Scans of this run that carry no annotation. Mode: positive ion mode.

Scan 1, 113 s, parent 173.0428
90.8591; 3 / 95.0057; 5 / 104.0089; 35 / 105.0058; 8 / 105.9186; 2 / 111.0418; 3 / 120.9716; 3 / 124.0377; 3 / 126.0007; 5 / 128.0135; 47 / 129.0180; 2 / 130.0274; 3 / 138.9853; 8 / 145.0459; 5 / 146.0283; 3 / 155.0287; 100 / 156.0314; 11 / 173.0419; 19

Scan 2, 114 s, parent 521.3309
102.0503; 34 / 103.0537; 3 / 123.0798; 3 / 128.0702; 3 / 184.1417; 4 / 302.1803; 20 / 303.1862; 4 / 485.3535; 100 / 486.3566; 31 / 487.3613; 8

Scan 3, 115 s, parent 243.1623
81.0243; 14 / 84.0359; 9 / 85.0205; 2 / 95.0430; 5 / 102.0502; 100 / 103.0531; 5 / 123.0797; 41 / 124.0829; 3 / 128.0709; 10 / 184.1409; 3

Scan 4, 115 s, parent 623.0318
289.9282; 6 / 329.9437; 4 / 331.9391; 8 / 333.9373; 4 / 351.9473; 7 / 353.9432; 4 / 393.9611; 17 / 413.9683; 12 / 415.9641; 11 / 455.9803; 14 / 457.9768; 6 / 475.9875; 17 / 477.9838; 33 / 478.9774; 4 / 540.0031; 92 / 541.0050; 10 / 558.0135; 29 / 623.0315; 100

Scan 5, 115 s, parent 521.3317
102.0503; 34 / 103.0545; 2 / 123.0798; 4 / 128.0693; 2 / 184.1418; 5 / 302.1807; 11 / 303.1857; 2 / 485.3535; 100 / 486.3574; 35 / 487.3648; 5

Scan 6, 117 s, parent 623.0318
289.9274; 5 / 290.9101; 4 / 331.9401; 10 / 351.9464; 8 / 393.9614; 18 / 413.9692; 13 / 415.9663; 13 / 455.9821; 16 / 457.9776; 5 / 475.9879; 20 / 477.9830; 36 / 478.9793; 4 / 540.0034; 90 / 541.0051; 11 / 558.0139; 34 / 623.0316; 100

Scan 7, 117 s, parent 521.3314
102.0502; 31 / 123.0796; 3 / 184.1425; 5 / 302.1812; 18 / 303.1820; 3 / 485.3535; 100 / 486.3581; 23 / 487.3619; 5

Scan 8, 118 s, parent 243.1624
81.0246; 14 / 84.0360; 10 / 95.0432; 5 / 102.0503; 100 / 103.0538; 6 / 123.0798; 41 / 124.0829; 3 / 128.0710; 9 / 184.1431; 4

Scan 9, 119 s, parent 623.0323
289.9253; 5 / 331.9406; 9 / 351.9478; 6 / 353.9451; 4 / 393.9600; 18 / 395.9578; 4 / 413.9679; 12 / 415.9643; 12 / 455.9812; 17 / 457.9780; 6 / 475.9869; 19 / 477.9835; 33 / 540.0033; 87 / 541.0061; 11 / 558.0139; 27 / 623.0320; 100

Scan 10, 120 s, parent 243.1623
81.0243; 11 / 84.0358; 10 / 95.0429; 3 / 102.0502; 100 / 103.0537; 4 / 123.0798; 41 / 124.0829; 4 / 128.0709; 9 / 184.1415; 4

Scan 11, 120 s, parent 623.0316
289.9270; 5 / 331.9394; 8 / 351.9473; 8 / 393.9608; 17 / 395.9557; 3 / 413.9695; 11 / 415.9649; 10 / 455.9808; 14 / 457.9788; 5 / 475.9884; 15 / 477.9834; 28 / 540.0021; 80 / 541.0057; 9 / 558.0145; 24 / 623.0322; 100

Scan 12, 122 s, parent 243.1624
81.0243; 13 / 84.0357; 8 / 95.0430; 4 / 102.0502; 100 / 103.0535; 4 / 123.0796; 40 / 128.0705; 10 / 184.1418; 4

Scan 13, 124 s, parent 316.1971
81.0240; 11 / 84.0361; 7 / 95.0441; 3 / 102.0501; 100 / 103.0525; 4 / 115.0007; 9 / 123.0797; 37 / 128.0711; 11 / 132.0077; 2 / 184.1407; 2 / 198.1239; 3 / 316.1976; 16

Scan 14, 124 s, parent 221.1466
79.0086; 3 / 81.0233; 21 / 84.0367; 9 / 93.0271; 4 / 95.0432; 9 / 102.0503; 100 / 108.0508; 5 / 121.0612; 3 / 123.0803; 62 / 124.0824; 5 / 128.0681; 8 / 140.1094; 10 / 148.9891; 4 / 159.0769; 3 / 160.0822; 4 / 161.0817; 4 / 167.0462; 3 / 174.0472; 9 / 174.0999; 6 / 184.1438; 4 / 202.0846; 8 / 219.0900; 4

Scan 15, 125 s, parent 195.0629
79.0077; 6 / 83.0151; 17 / 90.9073; 7 / 91.0115; 18 / 95.0065; 13 / 105.0028; 13 / 105.0283; 9 / 107.0082; 8 / 107.0317; 7 / 110.0315; 40 / 123.0059; 11 / 123.0360; 6 / 132.9233; 7 / 133.0651; 7 / 136.0127; 6 / 138.0319; 100 / 139.0342; 7 / 146.0373; 5 / 148.0503; 6 / 150.9355; 22 / 175.0569; 5 / 195.0606; 24

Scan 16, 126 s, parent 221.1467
58.0134; 4 / 67.0061; 2 / 79.0088; 5 / 81.0240; 58 / 82.0274; 4 / 84.0360; 21 / 85.0199; 5 / 85.0417; 3 / 95.0432; 10 / 100.9817; 8 / 102.0500; 100 / 103.0538; 6 / 121.0625; 4 / 123.0797; 99 / 124.0846; 12 / 128.0705; 12 / 135.0434; 3 / 140.1091; 13 / 149.0615; 2 / 184.1394; 2

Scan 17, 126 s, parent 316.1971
81.0244; 10 / 84.0360; 11 / 95.0433; 5 / 102.0503; 100 / 103.0525; 7 / 115.0003; 13 / 123.0798; 39 / 124.0832; 2 / 128.0706; 8 / 184.1423; 3 / 316.1977; 18

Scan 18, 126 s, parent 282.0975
93.0264; 2 / 110.0315; 44 / 122.0335; 5 / 123.0419; 100 / 124.0495; 64 / 125.0527; 4 / 137.0476; 14 / 139.0634; 4 / 144.0148; 9 / 147.0584; 3 / 148.0619; 5 / 162.0581; 2 / 165.0466; 5 / 174.0738; 2 / 204.0876; 8 / 205.0931; 2 / 219.1003; 2 / 221.1156; 11 / 223.0789; 4 / 249.1132; 3 / 253.0913; 17 / 254.0937; 3

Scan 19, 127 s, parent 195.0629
72.8892; 3 / 76.9917; 9 / 79.0087; 6 / 83.0145; 9 / 91.0114; 10 / 95.0066; 6 / 105.0020; 8 / 105.0272; 4 / 107.0090; 11 / 110.0307; 29 / 119.0482; 5 / 122.0657; 4 / 123.0055; 15 / 132.9224; 4 / 133.0652; 5 / 138.0318; 100 / 139.0372; 3 / 148.9445; 3 / 150.9361; 11 / 155.9418; 4 / 168.9508; 7 / 195.0620; 35

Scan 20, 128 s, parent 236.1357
79.0096; 15 / 81.0237; 17 / 82.0197; 9 / 84.0350; 10 / 86.0520; 4 / 91.0116; 21 / 95.0422; 13 / 100.9822; 7 / 102.0500; 100 / 103.0528; 5 / 105.0296; 9 / 107.0454; 29 / 114.0148; 8 / 119.0214; 6 / 123.0428; 7 / 123.0799; 46 / 124.0752; 37 / 128.0712; 8 / 159.0335; 12 / 160.0468; 4 / 170.0882; 22 / 234.1610; 6

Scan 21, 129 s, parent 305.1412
81.0238; 1 / 93.0292; 1 / 95.0435; 1 / 106.0344; 1 / 107.0098; 1 / 107.0456; 2 / 109.0252; 3 / 110.0322; 6 / 111.0061; 1 / 122.0353; 3 / 123.0410; 10 / 123.0813; 1 / 124.0482; 3 / 133.0650; 2 / 143.0568; 2 / 146.0628; 1 / 159.0713; 2 / 188.0796; 2 / 229.0984; 2 / 303.1249; 3 / 303.1605; 3 / 305.1415; 100

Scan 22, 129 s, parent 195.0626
79.0090; 4 / 83.0150; 7 / 90.9029; 4 / 91.0106; 4 / 95.0062; 7 / 105.0022; 4 / 105.0285; 5 / 107.0097; 3 / 108.9987; 8 / 110.0320; 16 / 123.0060; 14 / 133.0666; 4 / 136.0151; 3 / 138.0318; 100 / 139.0340; 5 / 148.0421; 3 / 148.0795; 4 / 150.9375; 11 / 155.0306; 4 / 167.0403; 3 / 168.9485; 3 / 195.0612; 38

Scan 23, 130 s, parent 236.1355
79.0077; 18 / 81.0239; 19 / 82.0203; 11 / 84.0352; 13 / 86.0522; 5 / 91.0108; 11 / 94.0222; 3 / 95.0435; 11 / 100.9811; 3 / 102.0504; 100 / 103.0538; 5 / 105.0296; 5 / 107.0453; 34 / 108.0472; 4 / 114.0154; 4 / 119.0214; 4 / 123.0416; 3 / 123.0796; 55 / 124.0750; 29 / 128.0713; 9 / 159.0352; 3 / 170.0876; 14

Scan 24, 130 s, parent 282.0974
82.0076; 2 / 89.0160; 3 / 110.0316; 40 / 122.0335; 6 / 123.0417; 100 / 124.0493; 59 / 125.0539; 4 / 137.0477; 12 / 139.0638; 4 / 144.0145; 6 / 147.0589; 12 / 148.0614; 17 / 204.0870; 6 / 221.1164; 11 / 223.0767; 4 / 249.1142; 4 / 253.0908; 15 / 254.0975; 2

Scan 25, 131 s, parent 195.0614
83.0161; 5 / 91.0126; 3 / 105.0046; 3 / 105.0304; 2 / 109.0000; 4 / 110.0312; 29 / 123.0054; 13 / 138.0316; 100 / 139.0335; 7 / 150.9346; 4 / 195.0616; 31

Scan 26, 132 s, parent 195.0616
76.9922; 8 / 79.0082; 6 / 83.0134; 5 / 91.0119; 8 / 95.0069; 7 / 105.0035; 6 / 105.0289; 8 / 107.0091; 11 / 107.0460; 9 / 110.0313; 38 / 119.0485; 8 / 121.0249; 4 / 123.0055; 10 / 123.0471; 5 / 133.0654; 9 / 135.0454; 6 / 138.0319; 100 / 139.0349; 8 / 150.9342; 8 / 168.9482; 5 / 177.0737; 4 / 195.0609; 36

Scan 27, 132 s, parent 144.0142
71.9541; 3 / 80.0049; 2 / 85.9740; 2 / 98.9859; 3 / 111.9822; 33 / 112.9903; 100 / 113.9937; 5 / 114.9864; 3 / 126.0007; 23 / 144.0140; 22

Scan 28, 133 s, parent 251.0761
79.0082; 5 / 81.0234; 9 / 84.0359; 5 / 91.0119; 9 / 102.0503; 20 / 116.0704; 6 / 123.0419; 15 / 123.0795; 18 / 135.0496; 6 / 145.0680; 5 / 148.0795; 9 / 179.0228; 52 / 180.0281; 8 / 183.0322; 6 / 185.0417; 5 / 192.0340; 19 / 210.0438; 100 / 211.0457; 11 / 212.0432; 7 / 220.0542; 53 / 221.0569; 7 / 251.0760; 52

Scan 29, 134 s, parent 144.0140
70.9458; 3 / 84.9663; 2 / 98.9848; 3 / 111.9826; 31 / 112.9902; 100 / 113.9944; 7 / 114.9877; 5 / 126.0010; 29 / 127.0053; 3 / 144.0142; 30

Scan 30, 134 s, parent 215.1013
79.0087; 32 / 82.0244; 17 / 83.0060; 20 / 91.0113; 59 / 107.0461; 17 / 110.0569; 84 / 111.0045; 21 / 111.0412; 23 / 120.0070; 28 / 123.0412; 23 / 123.0799; 23 / 128.0320; 37 / 128.0721; 33 / 132.9212; 23 / 150.9373; 21 / 152.0773; 25 / 154.0343; 18 / 156.0485; 23 / 162.0251; 19 / 169.0470; 18 / 173.0569; 19 / 215.1040; 100

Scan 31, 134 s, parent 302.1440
79.0085; 14 / 81.0235; 20 / 86.0526; 24 / 93.0283; 12 / 95.0431; 21 / 100.0331; 17 / 102.0500; 46 / 107.0460; 26 / 110.0315; 17 / 111.0059; 17 / 119.0118; 100 / 121.0276; 13 / 123.0421; 49 / 123.0811; 36 / 124.0478; 16 / 135.0444; 12 / 149.0639; 16 / 161.0654; 13 / 168.1095; 40 / 214.0622; 14 / 255.0918; 14 / 300.1478; 22

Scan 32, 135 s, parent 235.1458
79.0086; 6 / 81.0247; 20 / 82.0205; 2 / 83.0278; 2 / 84.0360; 10 / 86.0156; 24 / 91.0103; 7 / 95.0426; 6 / 100.0343; 17 / 102.0503; 100 / 103.0538; 5 / 107.0452; 3 / 112.0371; 4 / 119.0465; 2 / 123.0417; 4 / 123.0798; 49 / 124.0799; 5 / 128.0704; 9 / 159.0347; 2 / 168.1084; 34 / 169.1123; 3 / 217.1125; 3

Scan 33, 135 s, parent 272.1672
58.0140; 9 / 76.9933; 7 / 79.0092; 5 / 81.0242; 55 / 84.0360; 25 / 86.9993; 13 / 95.0428; 15 / 107.0458; 5 / 109.0612; 5 / 115.0001; 49 / 123.0412; 7 / 123.0795; 100 / 124.0840; 6 / 137.0604; 6 / 140.1099; 19 / 145.0170; 9 / 172.1416; 6 / 202.0809; 15 / 212.0790; 5 / 226.1278; 5 / 270.1530; 10 / 272.1679; 93

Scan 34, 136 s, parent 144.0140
70.9482; 3 / 71.9559; 2 / 111.9822; 33 / 112.9904; 100 / 113.9936; 7 / 114.9852; 4 / 126.0010; 26 / 127.0044; 3 / 144.0146; 28

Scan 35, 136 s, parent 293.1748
81.0251; 5 / 84.0358; 30 / 102.0503; 28 / 119.0481; 4 / 123.0798; 17 / 132.0486; 100 / 133.0523; 9 / 134.0444; 7 / 136.0423; 3 / 145.0167; 21 / 198.0858; 5 / 202.0819; 45 / 202.1178; 4 / 203.0858; 10 / 215.1149; 6 / 233.0624; 5 / 251.0751; 6 / 274.1266; 4 / 277.0568; 4 / 291.1216; 5 / 291.1547; 9 / 293.1745; 6

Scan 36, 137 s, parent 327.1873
81.0246; 22 / 89.0159; 74 / 107.0446; 29 / 113.0199; 21 / 119.0464; 20 / 122.0313; 25 / 123.0433; 37 / 125.0234; 30 / 131.0489; 21 / 132.0304; 25 / 133.0518; 27 / 139.0403; 100 / 146.0480; 33 / 159.0855; 31 / 162.0591; 29 / 163.0816; 25 / 164.0818; 21 / 177.0990; 33 / 181.0962; 23 / 195.1124; 70 / 325.1463; 36 / 325.2047; 20

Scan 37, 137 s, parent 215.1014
81.0245; 24 / 91.0118; 13 / 95.0418; 15 / 105.0027; 15 / 105.0283; 14 / 107.0438; 22 / 110.0567; 58 / 111.0405; 19 / 128.0333; 20 / 128.0719; 17 / 140.0135; 35 / 150.9362; 32 / 167.0312; 38 / 168.0382; 18 / 185.0434; 81 / 196.0505; 13 / 197.0494; 14 / 198.0302; 14 / 198.0622; 20 / 199.0689; 19 / 200.1165; 19 / 215.1011; 100

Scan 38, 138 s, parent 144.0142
70.9473; 6 / 71.9549; 2 / 80.0038; 4 / 84.9658; 2 / 98.9838; 6 / 111.9826; 37 / 112.9903; 100 / 113.9931; 7 / 114.9863; 5 / 126.0004; 29 / 144.0148; 27

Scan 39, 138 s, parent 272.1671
81.0239; 43 / 94.0226; 32 / 95.0441; 25 / 102.0495; 50 / 105.0315; 25 / 109.0240; 35 / 122.0329; 24 / 123.0433; 58 / 123.0811; 45 / 124.0433; 23 / 133.0293; 23 / 135.0470; 32 / 136.0430; 29 / 139.0401; 27 / 145.0159; 24 / 145.0667; 32 / 184.0261; 68 / 202.0811; 24 / 228.0874; 22 / 252.1384; 23 / 255.0959; 24 / 270.1522; 100

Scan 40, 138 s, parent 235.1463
79.0076; 16 / 81.0240; 37 / 84.0367; 12 / 86.0155; 19 / 95.0433; 16 / 102.0507; 100 / 103.0533; 11 / 105.0290; 12 / 107.0460; 12 / 109.0612; 15 / 117.0318; 11 / 119.0472; 13 / 123.0433; 14 / 123.0790; 82 / 145.0681; 12 / 149.0632; 15 / 159.0346; 20 / 168.1087; 27 / 173.0523; 12 / 173.0777; 19 / 217.0804; 11 / 217.1109; 11

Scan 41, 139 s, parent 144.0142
70.9474; 3 / 80.0045; 2 / 85.9729; 3 / 98.9845; 4 / 111.9824; 28 / 112.9905; 100 / 113.9931; 6 / 114.9854; 4 / 126.0006; 24 / 144.0145; 23

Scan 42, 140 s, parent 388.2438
89.0158; 99 / 102.0514; 11 / 105.0286; 11 / 107.0298; 7 / 110.0306; 7 / 113.0215; 8 / 122.0340; 11 / 123.0418; 15 / 124.0498; 8 / 133.0505; 100 / 134.0551; 13 / 139.0414; 9 / 157.0542; 11 / 167.0745; 8 / 177.0834; 23 / 201.0862; 16 / 281.0881; 6 / 282.0914; 8 / 371.2173; 10 / 386.1702; 25 / 386.2207; 8 / 388.2384; 8

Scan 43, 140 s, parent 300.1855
81.0247; 15 / 84.0366; 10 / 99.0013; 8 / 100.0333; 11 / 102.0503; 100 / 111.0041; 9 / 115.0003; 16 / 119.0117; 77 / 121.0276; 9 / 123.0428; 8 / 123.0797; 84 / 128.0708; 14 / 145.0160; 30 / 159.0343; 34 / 168.1079; 32 / 183.0533; 8 / 194.0702; 16 / 202.0824; 84 / 203.0872; 9 / 216.0992; 45 / 239.0491; 17 / 298.1275; 11

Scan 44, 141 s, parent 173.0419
95.0066; 3 / 104.0090; 35 / 105.0079; 4 / 128.0133; 33 / 129.0163; 2 / 145.0424; 7 / 155.0287; 100 / 156.0321; 11 / 173.0416; 18

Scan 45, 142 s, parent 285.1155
68.9848; 26 / 83.0038; 37 / 84.9842; 41 / 91.0109; 38 / 93.0273; 66 / 95.0060; 11 / 95.0432; 11 / 99.0025; 17 / 102.0500; 23 / 102.9978; 12 / 105.0294; 24 / 111.0048; 41 / 119.0118; 58 / 121.0273; 100 / 123.0422; 33 / 123.0799; 18 / 124.0471; 13 / 129.0189; 34 / 137.0624; 12 / 145.0155; 14 / 147.0317; 24 / 202.0816; 19

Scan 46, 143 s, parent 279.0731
98.9842; 5 / 123.0416; 4 / 138.0028; 3 / 165.0175; 12 / 179.0220; 6 / 192.0323; 100 / 193.0349; 9 / 194.0288; 5 / 210.0456; 6 / 216.0348; 3 / 220.0544; 19 / 233.0635; 77 / 234.0660; 8 / 235.0618; 4 / 238.0437; 10 / 251.0765; 4 / 279.0733; 42

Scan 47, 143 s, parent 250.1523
79.0079; 7 / 81.0242; 27 / 91.0116; 16 / 95.0436; 14 / 100.0345; 26 / 102.0507; 100 / 105.0267; 7 / 107.0467; 7 / 116.0322; 9 / 123.0801; 73 / 124.0797; 12 / 128.0718; 10 / 133.0650; 8 / 135.0442; 11 / 142.0519; 7 / 149.0635; 12 / 151.0417; 7 / 190.0602; 9 / 198.1222; 56 / 248.1076; 8 / 248.1438; 17 / 248.1806; 29

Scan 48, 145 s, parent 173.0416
95.0062; 3 / 104.0088; 38 / 105.0086; 5 / 128.0135; 35 / 129.0153; 4 / 145.0424; 8 / 155.0286; 100 / 156.0320; 13 / 173.0418; 20

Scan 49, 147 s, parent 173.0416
76.9921; 2 / 104.0088; 36 / 105.0069; 4 / 128.0133; 32 / 129.0167; 3 / 145.0429; 8 / 155.0287; 100 / 156.0316; 13 / 173.0417; 19

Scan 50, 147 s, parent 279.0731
91.0112; 15 / 97.0229; 11 / 112.9772; 28 / 119.0115; 14 / 119.0472; 14 / 122.0333; 14 / 123.0423; 20 / 124.0395; 16 / 128.1080; 17 / 131.0479; 12 / 135.0451; 15 / 137.0474; 14 / 145.0683; 14 / 148.0516; 20 / 149.0647; 12 / 154.0104; 18 / 161.0652; 13 / 163.0683; 18 / 209.0616; 23 / 232.1707; 13 / 233.0959; 15 / 279.0743; 100

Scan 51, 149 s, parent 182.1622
79.0074; 7 / 81.0243; 13 / 83.0404; 12 / 91.0115; 18 / 95.0068; 15 / 98.9423; 100 / 105.0292; 19 / 108.0406; 19 / 115.0156; 11 / 119.0475; 9 / 120.0487; 8 / 123.0426; 45 / 124.0433; 8 / 128.0264; 10 / 136.0422; 10 / 149.0123; 7 / 154.0318; 8 / 164.0384; 13 / 164.0753; 8 / 165.0402; 16 / 180.0511; 15 / 182.1606; 12

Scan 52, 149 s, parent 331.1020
100.0345; 2 / 123.0793; 2 / 198.1232; 3 / 210.0572; 1 / 211.0620; 10 / 212.0671; 2 / 215.0573; 2 / 229.0224; 2 / 229.0741; 2 / 243.0378; 4 / 244.0457; 18 / 245.0491; 4 / 257.0716; 2 / 271.0781; 1 / 272.0800; 3 / 285.0922; 4 / 313.0992; 3 / 315.0656; 4 / 316.0731; 31 / 317.0766; 6 / 318.0703; 1 / 331.0978; 100

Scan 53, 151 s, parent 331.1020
162.0246; 35 / 189.0394; 59 / 201.0780; 36 / 203.0564; 29 / 213.0787; 19 / 215.0577; 93 / 215.0947; 36 / 229.0750; 95 / 243.0557; 25 / 243.0916; 48 / 257.0727; 79 / 257.1086; 53 / 267.0938; 28 / 271.0899; 52 / 272.0939; 18 / 275.1228; 28 / 285.1061; 100 / 295.0910; 28 / 303.1178; 19 / 313.1037; 98 / 314.1069; 20 / 316.0719; 20

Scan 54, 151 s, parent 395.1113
105.0295; 4 / 119.0473; 5 / 122.0344; 7 / 123.0421; 21 / 124.0484; 9 / 131.0504; 5 / 133.0511; 4 / 133.0642; 5 / 135.0462; 4 / 144.0142; 6 / 147.0464; 4 / 149.0623; 5 / 159.0855; 5 / 161.0625; 4 / 167.0622; 4 / 182.0213; 100 / 231.0472; 4 / 248.0757; 22 / 253.0925; 5 / 266.0887; 79 / 392.2234; 5 / 393.1972; 5

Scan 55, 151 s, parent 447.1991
80.9995; 4 / 122.0341; 89 / 123.0414; 43 / 124.0479; 4 / 137.0477; 7 / 139.0635; 35 / 140.0668; 3 / 167.0630; 12 / 174.0736; 3 / 177.0855; 4 / 179.0782; 3 / 191.1026; 7 / 197.0369; 7 / 206.1034; 4 / 207.0223; 12 / 219.1011; 8 / 221.1154; 4 / 225.0354; 8 / 250.1224; 4 / 281.1028; 10 / 417.1881; 3 / 447.1996; 100

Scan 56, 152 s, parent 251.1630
81.0249; 7 / 84.0356; 4 / 95.0431; 3 / 102.0502; 56 / 105.0293; 6 / 107.0456; 11 / 109.0258; 3 / 119.0487; 3 / 123.0434; 4 / 123.0794; 24 / 124.0752; 100 / 125.0785; 8 / 128.0700; 5 / 131.0498; 3 / 135.0455; 3 / 145.0688; 6 / 171.9342; 8 / 173.0670; 3 / 173.9320; 4 / 175.0821; 4 / 190.0593; 4 / 200.1374; 3

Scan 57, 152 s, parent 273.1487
83.9993; 5 / 84.9837; 5 / 91.0109; 4 / 93.0265; 4 / 102.0140; 11 / 105.0294; 4 / 107.0450; 3 / 109.0609; 3 / 116.0318; 19 / 119.0471; 4 / 123.0418; 5 / 133.0664; 4 / 135.0449; 3 / 151.0808; 3 / 155.0518; 3 / 157.0704; 3 / 162.0446; 3 / 213.0552; 3 / 214.1563; 15 / 228.0796; 3 / 271.1295; 4 / 273.1488; 100

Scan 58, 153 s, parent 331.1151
107.0456; 51 / 119.0474; 43 / 123.0437; 54 / 131.0498; 37 / 133.0672; 26 / 135.0450; 37 / 137.0623; 32 / 143.0526; 27 / 144.0146; 26 / 145.0673; 43 / 147.0468; 28 / 147.0844; 34 / 149.0630; 31 / 168.0731; 30 / 173.0681; 28 / 173.1027; 27 / 229.0756; 32 / 255.0941; 28 / 259.1320; 100 / 273.1493; 43 / 329.1396; 30 / 329.1791; 74

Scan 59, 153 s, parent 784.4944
87.0009; 12 / 89.0160; 48 / 122.0331; 15 / 123.0411; 13 / 133.0503; 100 / 177.0834; 35 / 194.0585; 14 / 221.1149; 16 / 269.0742; 11 / 281.0895; 8 / 301.1046; 11 / 343.1164; 17 / 361.1233; 12 / 373.1306; 11 / 375.1468; 13 / 389.1861; 8 / 417.1568; 15 / 447.1989; 10 / 457.1501; 13 / 767.4744; 9 / 782.4005; 8 / 784.4941; 15

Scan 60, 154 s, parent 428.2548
89.0161; 82 / 102.9984; 96 / 109.0626; 33 / 122.0338; 44 / 123.0418; 40 / 123.0797; 53 / 124.0467; 38 / 133.0519; 51 / 140.1099; 30 / 144.0135; 41 / 153.0593; 36 / 167.0621; 56 / 168.1083; 46 / 171.0869; 37 / 177.0845; 36 / 193.0951; 34 / 253.0902; 32 / 281.0895; 31 / 425.2921; 100 / 426.2412; 33 / 426.2944; 66 / 428.2581; 50

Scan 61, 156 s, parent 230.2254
69.0210; 5 / 81.0240; 4 / 83.0408; 3 / 95.0061; 2 / 95.0430; 2 / 105.0311; 2 / 107.0450; 2 / 123.0801; 2 / 124.0764; 2 / 128.0267; 2 / 135.0449; 2 / 142.0900; 4 / 145.0324; 2 / 159.0561; 2 / 185.0418; 2 / 200.1203; 2 / 212.2131; 87 / 213.2159; 11 / 215.0693; 2 / 228.1367; 7 / 228.2095; 16 / 230.2255; 100

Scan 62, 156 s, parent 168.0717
76.9923; 5 / 79.0072; 5 / 81.0243; 4 / 91.0107; 11 / 93.0139; 10 / 94.0228; 7 / 105.0048; 5 / 105.0290; 12 / 106.0249; 78 / 107.0326; 100 / 108.0355; 7 / 117.0191; 5 / 120.0423; 16 / 121.0510; 10 / 122.0215; 4 / 122.0591; 50 / 123.0611; 7 / 135.0326; 42 / 136.0379; 8 / 150.0590; 84 / 151.0621; 9 / 152.0336; 5

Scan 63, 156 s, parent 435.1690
99.0023; 20 / 105.0309; 26 / 109.0255; 32 / 123.0414; 31 / 132.0094; 100 / 133.0663; 27 / 135.0454; 36 / 139.0399; 20 / 145.0666; 25 / 147.0839; 21 / 149.0627; 21 / 157.0700; 22 / 161.0647; 28 / 173.0651; 21 / 183.0884; 23 / 189.1005; 25 / 191.0807; 22 / 199.0706; 23 / 287.1291; 21 / 361.2073; 25 / 433.1915; 26 / 433.2312; 65

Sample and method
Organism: Pseudo-nitzschia multistriata
MS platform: impact HD
Preparation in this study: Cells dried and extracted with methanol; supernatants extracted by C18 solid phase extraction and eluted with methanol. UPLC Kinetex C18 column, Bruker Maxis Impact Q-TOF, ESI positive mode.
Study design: and exo-metabolomes of different Pseudo-nitzschia multistriata diatom strains were profiled by LC-MS/MS. Cell pellets (endometabolome) and culture medium extracts (exometabolome) from many strains were analysed, together with medium blanks and QC runs.
Extract: methanol; C18 solid phase extraction
Material: culture supernatant (exometabolome)
Project: Pseudo-nitzschia multistriata
Tags: Pseudo-nitzschia, Natural Products, Endometabolome, Exometabolome
